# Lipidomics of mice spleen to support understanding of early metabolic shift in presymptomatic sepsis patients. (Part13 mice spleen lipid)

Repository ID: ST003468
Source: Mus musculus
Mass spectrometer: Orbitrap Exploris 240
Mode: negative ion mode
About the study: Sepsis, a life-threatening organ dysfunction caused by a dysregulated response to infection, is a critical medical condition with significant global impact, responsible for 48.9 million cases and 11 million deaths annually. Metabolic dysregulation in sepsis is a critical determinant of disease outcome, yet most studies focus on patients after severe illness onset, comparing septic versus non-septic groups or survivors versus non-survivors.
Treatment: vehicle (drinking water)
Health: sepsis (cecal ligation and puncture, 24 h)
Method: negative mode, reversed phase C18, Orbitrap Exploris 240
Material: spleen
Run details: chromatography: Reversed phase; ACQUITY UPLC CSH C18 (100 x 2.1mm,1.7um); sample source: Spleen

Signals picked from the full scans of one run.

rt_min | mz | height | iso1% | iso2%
9.00 | 854.591 | 2.1e6 | 54 | -
9.06 | 817.157 | 9.4e6 | 73 | 65
9.06 | 878.591 | 2.8e6 | 56 | 19
9.06 | 907.207 | 2.5e6 | 88 | 76
9.06 | 1026.161 | 1.6e6 | - | -
9.06 | 775.596 | 1.5e6 | 47 | 14
9.06 | 1025.158 | 1.5e6 | - | -
9.07 | 727.107 | 3.6e6 | 74 | 56
9.09 | 1027.160 | 1.6e6 | 68 | 38
9.15 | 749.532 | 3.0e6 | - | -
9.18 | 778.560 | 3.3e7 | 46 | 12
9.18 | 846.547 | 2.2e6 | 51 | 13
9.19 | 748.528 | 6.2e6 | - | -
9.20 | 206.973 | 5.6e6 | - | -
9.24 | 838.559 | 2.2e6 | 55 | 14
9.45 | 804.576 | 2.1e7 | 49 | -
9.45 | 872.563 | 1.8e6 | 52 | -
9.53 | 961.212 | 4.4e6 | 85 | 64
9.53 | 727.108 | 3.3e6 | 67 | 58
9.53 | 907.207 | 2.8e6 | 87 | 77
9.54 | 817.157 | 8.0e6 | 76 | 65
9.54 | 980.133 | 1.7e6 | 77 | 104
9.54 | 972.106 | 1.7e6 | 69 | 54
9.55 | 943.184 | 1.4e6 | 87 | 109
9.60 | 1021.200 | 2.1e6 | 86 | 73
9.70 | 766.539 | 1.5e6 | 46 | 15
9.71 | 788.544 | 2.3e6 | 47 | -
9.71 | 572.481 | 1.6e6 | 34 | 30
9.72 | 582.510 | 4.5e6 | 41 | 9
9.72 | 650.497 | 1.9e6 | 42 | 8
9.76 | 1085.128 | 1.5e6 | 102 | 106
9.77 | 854.591 | 1.4e7 | 51 | 16
9.77 | 790.539 | 9.9e6 | 50 | 13
9.81 | 830.591 | 3.7e6 | 49 | 16
9.83 | 803.105 | 6.3e6 | 75 | 68
10.15 | 893.155 | 2.8e6 | 85 | 76
10.19 | 830.591 | 8.3e6 | 49 | 14
10.19 | 965.195 | 5.0e6 | 93 | 86
10.19 | 875.145 | 1.8e6 | 89 | 77
10.24 | 716.523 | 1.6e6 | 48 | 13
10.30 | 1025.162 | 4.2e6 | 97 | 94
10.45 | 1096.217 | 8.0e6 | - | -
10.45 | 746.137 | 3.2e6 | - | -
10.45 | 1099.214 | 2.8e6 | - | -
10.45 | 908.208 | 1.5e6 | - | -
10.47 | 817.157 | 2.3e6 | 82 | 65
10.47 | 909.207 | 1.4e6 | 56 | 33
10.48 | 1095.216 | 8.4e6 | - | -
10.48 | 907.207 | 1.9e6 | - | -
10.49 | 1051.249 | 1.5e6 | 96 | -
10.50 | 743.139 | 1.2e7 | 68 | 57
10.50 | 747.136 | 1.5e6 | 40 | -
10.51 | 766.539 | 3.0e7 | 50 | 13
10.51 | 1097.215 | 7.3e6 | 65 | -
10.51 | 896.496 | 1.5e6 | 53 | 18
10.52 | 1025.253 | 8.0e7 | 98 | 92
10.52 | 313.078 | 1.8e7 | 21 | 13
10.52 | 223.028 | 1.3e7 | - | -
10.52 | 1017.223 | 7.6e6 | 67 | 45
10.52 | 1015.224 | 6.1e6 | 101 | -
10.52 | 387.097 | 5.7e6 | 32 | 19
10.52 | 834.526 | 2.5e6 | 51 | 14
10.54 | 239.060 | 1.6e7 | - | -
10.54 | 202.079 | 2.9e6 | 12 | -
10.54 | 240.059 | 2.1e6 | 10 | 10
10.54 | 297.047 | 2.1e6 | 21 | -
10.56 | 1042.242 | 3.8e6 | 92 | 93
10.56 | 1093.240 | 2.0e6 | 93 | -
10.56 | 224.027 | 1.7e6 | - | -
10.56 | 241.056 | 1.5e6 | - | -
10.60 | 1114.140 | 3.6e6 | 95 | -
10.60 | 1124.171 | 2.2e6 | 95 | 89
10.60 | 1109.108 | 1.5e6 | - | -
10.61 | 1117.139 | 3.1e6 | 67 | -
10.61 | 1107.110 | 2.8e6 | - | -
10.64 | 1116.139 | 4.1e6 | - | -
10.64 | 1106.110 | 3.9e6 | - | -
10.64 | 1104.112 | 2.6e6 | 101 | -
10.64 | 792.553 | 2.0e6 | 52 | 13
10.65 | 1108.108 | 2.5e6 | - | -
10.92 | 764.581 | 1.4e6 | 44 | 13
10.98 | 742.539 | 4.2e6 | 47 | 12
11.07 | 750.544 | 4.2e6 | 47 | 13
11.08 | 774.544 | 3.1e6 | 49 | -
11.08 | 206.973 | 3.0e6 | - | -
11.15 | 790.596 | 2.7e6 | 49 | 14
11.18 | 1025.162 | 1.8e6 | 96 | 93
11.42 | 743.139 | 1.7e6 | 74 | 58
11.43 | 988.046 | 1.6e6 | 71 | 55
11.98 | 750.544 | 7.6e6 | 48 | 13
12.12 | 1011.200 | 2.3e6 | 95 | 85
12.19 | 806.591 | 1.8e6 | 48 | 14
12.24 | 1025.162 | 1.4e6 | 96 | 96
12.56 | 1046.125 | 2.4e6 | 72 | 57
12.56 | 1054.156 | 1.5e6 | 90 | 93
12.57 | 1035.230 | 3.6e6 | 87 | 74
12.57 | 855.659 | 2.3e6 | 53 | 17
12.57 | 1044.126 | 1.8e6 | 85 | -
12.59 | 832.607 | 1.6e6 | 53 | -
12.78 | 1079.188 | 2.5e6 | 97 | 109
12.78 | 1003.170 | 2.0e6 | 65 | 48
12.79 | 1011.200 | 4.1e6 | 95 | 86
12.79 | 1001.171 | 1.7e6 | 88 | -
12.83 | 794.570 | 3.0e6 | 50 | 13
13.05 | 1102.087 | 2.1e6 | 74 | 47
13.05 | 1028.190 | 2.1e6 | 99 | 96
13.05 | 1100.089 | 1.8e6 | 94 | -
13.07 | 965.195 | 8.9e6 | 90 | 81
13.07 | 1081.175 | 2.6e6 | 78 | 70
13.07 | 1001.171 | 1.8e6 | 91 | -
13.08 | 875.145 | 3.1e6 | 79 | 73
13.08 | 1079.188 | 2.0e6 | 100 | -
13.08 | 1003.170 | 2.0e6 | 66 | 45
13.15 | 593.122 | 2.8e6 | 60 | 40
13.16 | 1190.158 | 2.2e6 | - | -
13.16 | 1188.159 | 1.6e6 | - | -
13.17 | 1169.237 | 5.4e6 | 103 | 92
13.18 | 1116.267 | 4.1e6 | - | -
13.20 | 1099.271 | 1.7e8 | 103 | 104
13.20 | 239.060 | 5.8e7 | - | -
13.20 | 223.028 | 4.7e7 | - | -
13.20 | 313.078 | 2.1e7 | 22 | 13
13.20 | 1089.243 | 1.2e7 | 89 | 110
13.20 | 202.079 | 8.7e6 | 11 | -
13.20 | 387.097 | 8.3e6 | 31 | 22
13.20 | 240.059 | 6.7e6 | 12 | -
13.20 | 224.027 | 6.1e6 | 8 | -
13.20 | 241.056 | 6.0e6 | - | -
13.20 | 1115.211 | 5.6e6 | 74 | 85
13.20 | 1117.267 | 4.7e6 | 92 | 56
13.20 | 225.025 | 4.6e6 | - | -
13.20 | 297.047 | 3.4e6 | 23 | 19
13.20 | 1167.258 | 2.6e6 | 113 | -
13.20 | 1180.122 | 2.5e6 | 90 | 73
13.20 | 203.087 | 2.5e6 | - | -
13.20 | 1125.269 | 1.9e6 | 89 | 90
13.21 | 1071.167 | 1.0e7 | 91 | 88
13.21 | 893.155 | 3.5e6 | 80 | 68
13.22 | 965.195 | 5.6e7 | 93 | 90
13.22 | 875.145 | 2.0e7 | 83 | 74
13.22 | 803.105 | 3.3e6 | 77 | 63
13.22 | 1030.156 | 3.3e6 | 35 | 22
13.23 | 744.554 | 7.1e6 | 43 | 12
13.25 | 1189.159 | 1.7e6 | - | -
13.25 | 1191.159 | 1.6e6 | 72 | 39
13.27 | 1011.200 | 6.5e6 | 95 | 89
13.27 | 1085.127 | 2.2e6 | 99 | 101
13.29 | 1162.219 | 1.9e6 | 95 | 63
13.29 | 1161.218 | 1.6e6 | - | -
13.30 | 1001.171 | 2.6e6 | 89 | -
13.31 | 966.195 | 2.4e7 | - | -
13.31 | 969.192 | 7.4e6 | 42 | 21
13.31 | 877.144 | 6.2e6 | 60 | 33
13.31 | 1003.170 | 3.0e6 | 72 | 44
13.32 | 852.656 | 2.3e6 | 55 | 15
13.41 | 1025.162 | 4.6e7 | 98 | 94
13.41 | 778.575 | 7.1e6 | 51 | 12
13.41 | 1139.154 | 3.9e6 | 93 | 98
13.41 | 935.111 | 1.8e6 | - | -
13.41 | 936.112 | 1.8e6 | 90 | 55
13.41 | 1089.156 | 1.6e6 | 103 | 71
13.42 | 1061.138 | 2.3e6 | 88 | 105
13.43 | 951.233 | 8.1e6 | 95 | 79
13.43 | 1179.183 | 1.7e6 | - | -
13.46 | 1011.200 | 1.5e7 | 91 | 86
13.50 | 965.195 | 6.1e7 | 89 | 85
13.50 | 875.145 | 2.1e7 | 80 | 72
13.50 | 1003.170 | 7.4e6 | 69 | 46
13.50 | 1001.171 | 6.5e6 | 98 | -
13.50 | 1079.187 | 6.2e6 | 102 | 98
13.50 | 1028.181 | 3.7e6 | 93 | -
13.50 | 1030.194 | 3.6e6 | 54 | 31
13.50 | 1102.088 | 3.1e6 | 72 | 52
13.50 | 971.190 | 3.1e6 | - | -
13.50 | 1100.089 | 2.7e6 | 102 | -
13.50 | 893.155 | 2.5e6 | - | -
13.50 | 895.154 | 2.1e6 | 56 | -
13.50 | 1092.057 | 1.8e6 | 82 | 75
13.50 | 1090.059 | 1.5e6 | 103 | -
13.53 | 780.590 | 1.4e6 | 56 | -
13.54 | 951.234 | 5.3e7 | 86 | 76
13.54 | 1019.221 | 7.2e6 | 84 | 74
13.54 | 943.203 | 6.7e6 | 66 | 37
13.54 | 941.205 | 5.7e6 | 87 | -
13.54 | 815.178 | 4.8e6 | 79 | 61
13.54 | 905.228 | 3.6e6 | 86 | 83
13.54 | 593.122 | 2.1e6 | 52 | 43
13.54 | 743.139 | 2.0e6 | 70 | 59
13.57 | 728.559 | 2.0e6 | 40 | -
13.57 | 1109.250 | 1.6e6 | 107 | 84
13.59 | 965.195 | 6.3e7 | 95 | 89
13.59 | 875.145 | 2.5e7 | 84 | 71
13.59 | 803.105 | 4.2e6 | 78 | 67
13.59 | 893.155 | 3.3e6 | 75 | 76
13.60 | 1011.200 | 1.9e7 | 86 | 94
13.60 | 1264.177 | 3.2e6 | 58 | -
13.60 | 1263.179 | 2.3e6 | - | -
13.60 | 1272.206 | 2.2e6 | 107 | -
13.60 | 1254.147 | 1.8e6 | - | -
13.60 | 1262.178 | 1.7e6 | - | -
